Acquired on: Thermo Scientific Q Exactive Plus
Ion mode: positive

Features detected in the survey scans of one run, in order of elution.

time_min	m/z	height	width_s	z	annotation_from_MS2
0.76	319.161	7.9e6	5	1
0.76	179.128	7.9e6	3	2
0.76	188.115	6.7e6	3	-
0.77	147.076	9.3e7	4	1	Glutamine, C5H10N2O3 [M+H]+
0.77	134.045	6.5e7	3	-	C4H7NO4 [M+H]+
0.77	84.044	5.8e7	2	1	C4H6NO+
0.77	132.113	3.4e7	3	-
0.77	105.110	3.4e7	3	-
0.77	214.059	2.7e7	2	-
0.77	224.113	1.2e7	4	-
0.77	88.039	8.5e6	3	-
0.77	198.085	7.8e6	2	-
0.77	116.034	5.8e6	2	-
0.78	148.060	7.7e8	3	1
0.78	90.055	3.9e8	3	1
0.78	130.050	2.2e8	3	1
0.78	120.065	1.9e8	3	1
0.78	104.070	1.1e8	5	1
0.78	176.103	1.0e8	3	1	Citrulline, C6H13N3O3 [M+H]+
0.78	159.076	6.3e7	3	-
0.78	102.055	5.3e7	3	1
0.78	132.065	5.1e7	3	1
0.78	219.026	4.5e7	3	-
0.78	162.112	4.2e7	2	1	C7H16NO3+
0.78	203.150	2.7e7	3	-
0.78	209.618	2.5e7	3	2
0.78	87.044	2.3e7	2	-
0.78	86.060	2.1e7	3	-
0.78	272.171	2.0e7	4	1
0.78	436.240	1.9e7	3	1
0.78	115.086	1.7e7	3	-
0.78	266.123	1.6e7	3	1
0.78	253.129	1.4e7	3	-
0.78	244.165	1.4e7	3	1
0.78	381.079	1.3e7	3	1
0.78	126.022	1.3e7	3	-
0.78	250.155	1.1e7	2	-
0.78	166.053	1.1e7	3	-
0.78	191.066	9.9e6	3	-
0.78	490.176	8.4e6	3	-
